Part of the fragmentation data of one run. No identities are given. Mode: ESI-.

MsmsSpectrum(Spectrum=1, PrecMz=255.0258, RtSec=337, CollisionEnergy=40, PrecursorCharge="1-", productMz=[212.046, 170.987, 142.991, 184.051, 214.993, 104.994, 190.993, 151.016, 194.987, 92.994], intensity=[100, 17, 11, 8, 8, 7, 7, 6, 6, 6])

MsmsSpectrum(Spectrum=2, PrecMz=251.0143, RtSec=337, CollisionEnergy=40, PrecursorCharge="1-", productMz=[182.987, 230.987, 210.982, 116.995, 147.005, 162.998, 163.039, 144.989, 167.010, 142.992], intensity=[100, 97, 61, 58, 41, 34, 25, 19, 18, 18])

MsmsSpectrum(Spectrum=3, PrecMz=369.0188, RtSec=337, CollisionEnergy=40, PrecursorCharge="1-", productMz=[172.105, 171.102, 78.958, 178.991, 244.983, 247.000, 206.986, 226.993, 264.991, 216.989], intensity=[100, 97, 19, 18, 17, 17, 17, 16, 16, 15])

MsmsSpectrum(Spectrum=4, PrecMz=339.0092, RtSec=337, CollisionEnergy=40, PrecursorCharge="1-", productMz=[171.102, 130.086, 339.013, 183.149, 323.160, 78.958, 128.995, 152.995, 214.994, 194.987], intensity=[100, 14, 9, 8, 8, 6, 5, 5, 4, 4])

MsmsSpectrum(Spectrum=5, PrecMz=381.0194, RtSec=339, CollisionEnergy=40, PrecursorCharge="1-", productMz=[362.952, 344.940, 346.920, 381.019, 153.027, 183.101, 193.008, 152.995, 270.922, 130.086], intensity=[100, 95, 85, 79, 76, 74, 65, 63, 61, 56])

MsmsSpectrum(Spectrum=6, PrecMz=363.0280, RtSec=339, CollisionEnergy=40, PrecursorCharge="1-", productMz=[346.920, 344.941, 270.923, 363.025, 272.902, 345.943, 199.001, 155.011, 190.993, 175.017], intensity=[100, 99, 69, 24, 15, 14, 13, 13, 12, 12])

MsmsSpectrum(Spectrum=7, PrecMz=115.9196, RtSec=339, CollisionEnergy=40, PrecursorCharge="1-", productMz=[115.920, 99.925], intensity=[100, 53])

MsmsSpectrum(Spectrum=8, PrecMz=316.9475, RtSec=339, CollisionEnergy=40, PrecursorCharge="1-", productMz=[112.984, 169.007, 212.997, 192.991, 116.995, 164.996, 128.995, 232.981, 115.920, 214.993], intensity=[100, 42, 42, 42, 29, 27, 26, 24, 23, 23])

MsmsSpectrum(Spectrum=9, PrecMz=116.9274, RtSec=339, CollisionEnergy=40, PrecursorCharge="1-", productMz=[116.928, 99.925, 100.925], intensity=[100, 18, 2])

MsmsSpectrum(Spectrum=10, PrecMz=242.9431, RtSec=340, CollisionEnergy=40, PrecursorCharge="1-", productMz=[174.955, 146.960, 128.995, 225.007, 194.987, 222.981, 116.995, 118.965, 202.994, 166.991], intensity=[100, 69, 37, 35, 27, 25, 19, 18, 18, 17])

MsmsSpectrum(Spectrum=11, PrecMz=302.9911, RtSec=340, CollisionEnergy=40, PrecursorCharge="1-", productMz=[284.974, 116.927, 302.990, 170.986, 154.991, 282.978, 225.008, 268.943, 128.995, 198.980], intensity=[100, 100, 53, 40, 29, 29, 25, 24, 23, 22])

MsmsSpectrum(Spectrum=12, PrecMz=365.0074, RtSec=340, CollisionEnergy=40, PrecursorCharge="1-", productMz=[346.938, 200.995, 194.987, 220.052, 221.002, 348.918, 166.992, 128.995, 241.010, 260.978], intensity=[100, 81, 77, 77, 73, 73, 63, 59, 56, 55])

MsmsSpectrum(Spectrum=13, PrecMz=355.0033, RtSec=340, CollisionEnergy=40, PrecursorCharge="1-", productMz=[125.096, 187.097, 187.116, 169.105, 78.958, 204.988, 186.113, 270.981, 167.011, 110.984], intensity=[100, 93, 39, 30, 29, 26, 26, 23, 21, 20])

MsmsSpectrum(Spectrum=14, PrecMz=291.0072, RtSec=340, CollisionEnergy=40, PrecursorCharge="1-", productMz=[186.998, 166.992, 207.005, 116.994, 250.996, 204.989, 270.981, 202.993, 230.986, 227.011], intensity=[100, 65, 41, 37, 19, 18, 16, 15, 14, 10])

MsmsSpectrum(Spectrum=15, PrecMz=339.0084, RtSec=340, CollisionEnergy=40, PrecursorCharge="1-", productMz=[171.102, 78.958, 167.010, 323.160, 214.994, 110.984, 166.992], intensity=[100, 8, 7, 5, 5, 5, 4])

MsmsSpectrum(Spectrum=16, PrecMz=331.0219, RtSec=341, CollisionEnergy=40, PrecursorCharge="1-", productMz=[187.000, 207.007, 178.992, 143.011, 163.017, 227.013, 226.993, 206.986, 166.993, 159.005], intensity=[100, 97, 88, 80, 77, 57, 56, 56, 52, 49])

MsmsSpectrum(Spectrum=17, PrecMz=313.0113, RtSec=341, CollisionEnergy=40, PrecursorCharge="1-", productMz=[313.015, 188.996, 209.003, 116.995, 161.001, 164.996, 168.990, 189.016, 178.993, 169.010], intensity=[100, 52, 48, 43, 35, 34, 29, 28, 28, 28])

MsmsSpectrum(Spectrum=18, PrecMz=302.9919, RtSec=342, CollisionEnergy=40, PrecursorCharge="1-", productMz=[284.974, 302.990, 268.942, 159.044, 170.987, 116.927, 282.978, 198.981, 154.992, 128.995], intensity=[100, 36, 27, 26, 24, 21, 19, 15, 15, 15])

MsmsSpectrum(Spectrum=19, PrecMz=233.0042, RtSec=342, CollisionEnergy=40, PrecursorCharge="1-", productMz=[233.005, 165.018, 121.028, 212.997, 116.994, 192.991, 166.992, 204.989, 144.989, 164.996], intensity=[100, 87, 72, 58, 55, 48, 27, 26, 26, 23])

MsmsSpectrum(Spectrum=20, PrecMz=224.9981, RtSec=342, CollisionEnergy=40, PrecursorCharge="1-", productMz=[208.976, 204.991, 92.994, 176.996, 156.990, 140.995, 128.995, 184.985, 161.002, 130.992], intensity=[100, 45, 43, 29, 24, 21, 17, 16, 14, 14])

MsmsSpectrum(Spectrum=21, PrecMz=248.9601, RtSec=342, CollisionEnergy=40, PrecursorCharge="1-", productMz=[112.984, 228.989, 116.994, 164.996, 188.997, 209.005, 180.991, 149.023, 181.049, 182.986], intensity=[100, 17, 16, 14, 12, 10, 10, 9, 8, 8])

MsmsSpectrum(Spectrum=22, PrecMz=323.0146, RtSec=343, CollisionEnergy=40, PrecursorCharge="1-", productMz=[323.019, 192.989, 92.994, 282.977, 187.001, 199.000, 178.992, 216.990, 302.991, 254.989], intensity=[100, 73, 64, 58, 54, 54, 49, 43, 41, 40])

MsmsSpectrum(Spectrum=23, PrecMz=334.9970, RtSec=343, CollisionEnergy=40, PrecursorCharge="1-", productMz=[116.994, 334.994, 182.987, 166.992, 230.987, 186.998, 210.981, 250.995, 207.005, 116.927], intensity=[100, 88, 85, 77, 71, 71, 64, 44, 43, 43])

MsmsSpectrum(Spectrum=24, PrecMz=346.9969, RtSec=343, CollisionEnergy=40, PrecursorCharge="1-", productMz=[347.000, 194.988, 242.989, 222.982, 178.992, 166.992, 128.995, 262.995, 116.995, 203.012], intensity=[100, 80, 71, 61, 60, 58, 53, 52, 50, 47])

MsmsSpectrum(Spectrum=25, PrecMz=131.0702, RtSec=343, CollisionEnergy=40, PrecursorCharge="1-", productMz=[115.919, 131.070, 85.065, 100.932, 116.919], intensity=[100, 68, 53, 17, 11])

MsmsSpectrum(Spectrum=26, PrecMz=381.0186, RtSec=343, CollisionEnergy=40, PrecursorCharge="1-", productMz=[193.008, 381.018, 216.990, 173.001, 236.997, 257.008, 213.014, 188.996, 152.995, 183.102], intensity=[100, 89, 75, 73, 64, 62, 53, 51, 46, 32])

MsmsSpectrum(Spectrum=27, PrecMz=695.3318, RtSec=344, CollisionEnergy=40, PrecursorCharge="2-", productMz=[695.327, 686.326, 470.229, 130.086, 686.826, 884.413, 96.008, 676.836, 98.023, 677.311], intensity=[100, 58, 45, 41, 31, 27, 23, 19, 16, 16])

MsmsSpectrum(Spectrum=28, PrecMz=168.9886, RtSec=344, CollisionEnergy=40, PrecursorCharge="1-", productMz=[168.989, 128.995, 149.001, 92.994, 120.989, 119.010, 140.996, 68.994, 148.987, 109.028], intensity=[100, 15, 6, 3, 2, 1, 1, 1, 1, 1])

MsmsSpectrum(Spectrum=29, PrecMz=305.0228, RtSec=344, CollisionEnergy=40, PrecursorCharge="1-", productMz=[154.992, 220.984, 116.927, 181.008, 240.988, 216.989, 161.001, 305.023, 264.987, 244.982], intensity=[100, 72, 42, 37, 32, 30, 28, 28, 26, 26])

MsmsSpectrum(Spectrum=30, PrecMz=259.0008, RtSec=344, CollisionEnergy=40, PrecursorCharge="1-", productMz=[154.992, 174.998, 259.003, 195.005, 192.989, 218.987, 238.993, 190.992, 102.947, 146.937], intensity=[100, 84, 37, 24, 23, 18, 17, 14, 7, 7])

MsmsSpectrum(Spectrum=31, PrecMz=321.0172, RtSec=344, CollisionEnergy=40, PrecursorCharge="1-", productMz=[128.995, 321.017, 197.003, 116.927, 176.996, 217.009, 216.989, 92.995, 280.986, 116.994], intensity=[100, 86, 73, 72, 48, 44, 42, 37, 35, 35])

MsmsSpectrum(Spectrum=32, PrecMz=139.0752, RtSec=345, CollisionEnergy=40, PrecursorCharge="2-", productMz=[139.075, 219.660, 111.007, 219.634, 111.080, 90.998, 59.071, 108.336, 209.632, 90.237], intensity=[100, 6, 4, 3, 3, 2, 1, 1, 1, 1])

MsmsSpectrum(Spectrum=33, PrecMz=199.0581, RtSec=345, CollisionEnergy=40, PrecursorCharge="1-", productMz=[131.070, 85.065, 115.919, 178.992, 132.990, 130.943, 170.987, 104.995], intensity=[100, 20, 13, 12, 12, 5, 4, 4])

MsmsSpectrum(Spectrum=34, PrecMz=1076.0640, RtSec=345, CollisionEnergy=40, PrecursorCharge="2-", productMz=[1076.063, 1067.057, 1067.557, 651.384, 1054.049, 538.299, 636.310, 1054.549, 1068.053, 452.288], intensity=[100, 26, 22, 20, 15, 14, 12, 12, 10, 9])

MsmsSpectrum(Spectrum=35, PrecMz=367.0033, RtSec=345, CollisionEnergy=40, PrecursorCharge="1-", productMz=[299.078, 239.057, 178.992, 59.013, 367.000, 194.987, 198.999, 196.051, 242.987, 222.982], intensity=[100, 54, 34, 32, 30, 23, 21, 18, 17, 14])

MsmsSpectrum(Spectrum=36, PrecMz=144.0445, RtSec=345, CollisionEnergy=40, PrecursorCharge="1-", productMz=[144.045, 115.919, 116.049], intensity=[100, 2, 1])

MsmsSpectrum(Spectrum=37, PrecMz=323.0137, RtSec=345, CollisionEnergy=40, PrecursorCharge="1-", productMz=[116.927, 198.999, 178.992, 219.006, 220.256, 216.989, 282.983, 192.989, 262.995, 239.013], intensity=[100, 65, 64, 42, 26, 26, 22, 21, 21, 18])

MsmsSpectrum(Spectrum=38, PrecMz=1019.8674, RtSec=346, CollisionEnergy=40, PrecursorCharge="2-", productMz=[1011.360, 1010.861, 1019.859, 1002.355, 1001.856, 1011.862, 255.109, 1002.858, 505.173, 237.099], intensity=[100, 95, 94, 58, 56, 50, 37, 30, 27, 26])

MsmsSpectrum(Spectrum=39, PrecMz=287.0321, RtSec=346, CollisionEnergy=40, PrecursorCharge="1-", productMz=[182.987, 116.994, 202.993, 154.991, 222.999, 266.984, 226.993, 178.992, 163.017, 206.987], intensity=[100, 73, 70, 32, 24, 20, 16, 15, 14, 13])

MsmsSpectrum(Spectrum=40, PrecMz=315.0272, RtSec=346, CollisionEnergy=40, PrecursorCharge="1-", productMz=[171.005, 191.012, 234.981, 206.987, 254.987, 295.005, 211.019, 116.995, 274.992, 166.992], intensity=[100, 96, 94, 79, 75, 73, 63, 58, 57, 48])

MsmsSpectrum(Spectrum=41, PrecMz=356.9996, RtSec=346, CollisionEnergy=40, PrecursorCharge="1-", productMz=[255.052, 212.046, 130.086, 356.997, 232.984, 204.989, 116.995, 252.992], intensity=[100, 23, 9, 8, 6, 6, 4, 4])

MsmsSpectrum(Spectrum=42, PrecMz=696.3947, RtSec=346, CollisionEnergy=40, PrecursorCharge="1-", productMz=[696.396, 130.086, 453.307, 218.942, 145.060, 113.071, 127.050, 96.008, 199.181, 98.023], intensity=[100, 90, 52, 48, 40, 29, 24, 18, 17, 11])

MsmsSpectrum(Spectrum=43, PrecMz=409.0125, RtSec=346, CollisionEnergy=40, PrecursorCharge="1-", productMz=[205.047, 273.036, 341.021, 78.958, 221.003, 200.996, 152.995, 324.990, 188.997, 161.003], intensity=[100, 74, 29, 17, 15, 15, 11, 11, 10, 10])

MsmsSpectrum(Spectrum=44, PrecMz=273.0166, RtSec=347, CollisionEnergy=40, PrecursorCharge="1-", productMz=[205.048, 169.007, 232.982, 149.001, 189.014, 128.995, 204.990, 252.986, 212.997, 116.994], intensity=[100, 18, 9, 7, 7, 6, 5, 5, 4, 4])

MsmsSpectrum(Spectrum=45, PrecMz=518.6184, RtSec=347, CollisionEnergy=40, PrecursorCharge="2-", productMz=[134.046, 248.097, 78.958, 518.618, 180.034, 211.001, 96.968, 179.026, 346.056, 709.194], intensity=[100, 39, 24, 19, 11, 9, 7, 7, 6, 6])

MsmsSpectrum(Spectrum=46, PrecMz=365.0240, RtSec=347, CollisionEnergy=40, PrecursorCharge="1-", productMz=[221.002, 200.996, 241.010, 194.986, 173.001, 116.994, 166.991, 128.995, 214.994, 216.989], intensity=[100, 89, 74, 70, 55, 46, 45, 44, 44, 42])

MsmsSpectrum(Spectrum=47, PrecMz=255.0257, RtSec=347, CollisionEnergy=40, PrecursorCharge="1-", productMz=[214.993, 212.046, 170.987, 166.992, 151.017, 194.986, 235.001, 142.991, 128.995, 92.995], intensity=[100, 93, 79, 61, 61, 61, 44, 41, 37, 33])

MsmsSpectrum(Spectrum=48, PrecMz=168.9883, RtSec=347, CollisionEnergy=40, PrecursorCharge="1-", productMz=[168.989, 128.995, 149.001, 92.994, 120.990, 125.096, 148.985, 68.994, 99.004, 140.995], intensity=[100, 63, 27, 12, 11, 9, 9, 7, 5, 5])

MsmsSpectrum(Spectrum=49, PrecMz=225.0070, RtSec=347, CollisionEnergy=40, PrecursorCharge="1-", productMz=[225.009, 208.976, 204.989, 92.994, 156.990, 176.996, 157.086, 128.995, 74.990, 184.985], intensity=[100, 90, 79, 18, 17, 16, 14, 12, 10, 9])

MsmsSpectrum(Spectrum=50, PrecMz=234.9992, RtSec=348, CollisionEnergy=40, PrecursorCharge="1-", productMz=[214.993, 194.987, 235.002, 166.992, 128.995, 103.919, 116.995, 87.924, 102.948, 186.999], intensity=[100, 86, 77, 68, 45, 41, 32, 20, 19, 17])

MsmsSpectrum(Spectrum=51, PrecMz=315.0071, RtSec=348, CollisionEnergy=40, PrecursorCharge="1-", productMz=[315.008, 234.981, 206.987, 254.987, 171.005, 191.012, 274.992, 116.995, 178.992, 295.007], intensity=[100, 29, 28, 27, 27, 24, 19, 18, 17, 15])

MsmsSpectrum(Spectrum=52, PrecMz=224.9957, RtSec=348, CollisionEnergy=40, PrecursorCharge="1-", productMz=[204.989, 208.976, 176.996, 156.990, 92.994, 128.995, 157.086, 74.989, 68.995, 218.754], intensity=[100, 96, 14, 13, 12, 11, 10, 9, 9, 7])

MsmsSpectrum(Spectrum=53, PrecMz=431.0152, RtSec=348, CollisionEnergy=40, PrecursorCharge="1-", productMz=[78.958, 219.276, 218.987, 202.992, 222.999, 190.993, 286.994, 266.987, 116.928, 243.006], intensity=[100, 66, 33, 30, 26, 22, 21, 19, 17, 17])

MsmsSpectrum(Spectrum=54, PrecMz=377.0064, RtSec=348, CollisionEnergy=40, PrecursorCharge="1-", productMz=[284.974, 219.797, 358.996, 188.997, 140.995, 219.824, 363.007, 204.989, 209.003, 161.001], intensity=[100, 89, 79, 76, 75, 63, 62, 61, 59, 56])

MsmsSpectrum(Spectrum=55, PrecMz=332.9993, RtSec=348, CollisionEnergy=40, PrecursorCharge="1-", productMz=[332.994, 188.996, 209.002, 229.010, 161.001, 140.995, 249.017, 181.008, 312.987, 219.260], intensity=[100, 89, 75, 51, 45, 41, 34, 32, 25, 21])

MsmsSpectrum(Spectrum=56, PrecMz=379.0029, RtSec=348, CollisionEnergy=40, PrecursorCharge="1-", productMz=[174.955, 379.006, 146.960, 242.943, 178.992, 206.987, 254.988, 226.993, 234.982, 190.992], intensity=[100, 53, 43, 24, 20, 20, 19, 19, 19, 18])

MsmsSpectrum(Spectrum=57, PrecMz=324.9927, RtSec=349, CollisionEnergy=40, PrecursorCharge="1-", productMz=[304.987, 128.995, 170.987, 192.989, 260.997, 284.980, 256.985, 221.139, 220.984, 176.996], intensity=[100, 89, 88, 83, 83, 82, 80, 79, 73, 73])

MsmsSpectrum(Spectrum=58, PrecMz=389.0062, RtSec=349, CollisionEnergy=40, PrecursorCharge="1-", productMz=[389.005, 200.996, 216.990, 178.992, 94.993, 128.995, 221.003, 305.004, 244.984, 284.997], intensity=[100, 49, 46, 43, 40, 37, 34, 33, 32, 31])

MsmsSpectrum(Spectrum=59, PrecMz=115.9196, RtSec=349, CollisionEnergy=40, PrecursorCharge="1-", productMz=[115.920, 99.925], intensity=[100, 50])

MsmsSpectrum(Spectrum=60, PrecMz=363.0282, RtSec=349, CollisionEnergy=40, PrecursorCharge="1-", productMz=[346.920, 344.940, 218.987, 270.922, 190.992, 238.991, 175.017, 171.005, 214.993, 155.011], intensity=[100, 82, 82, 70, 67, 63, 55, 53, 50, 46])

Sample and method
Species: Edwardsiella tarda
Mass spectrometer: Agilent 6470A
Strain: ATCC 15947
Medium: M9 minimal medium
Treatment: exogenous L-arginine
Material: Bacterial cells
Time: 5 h
This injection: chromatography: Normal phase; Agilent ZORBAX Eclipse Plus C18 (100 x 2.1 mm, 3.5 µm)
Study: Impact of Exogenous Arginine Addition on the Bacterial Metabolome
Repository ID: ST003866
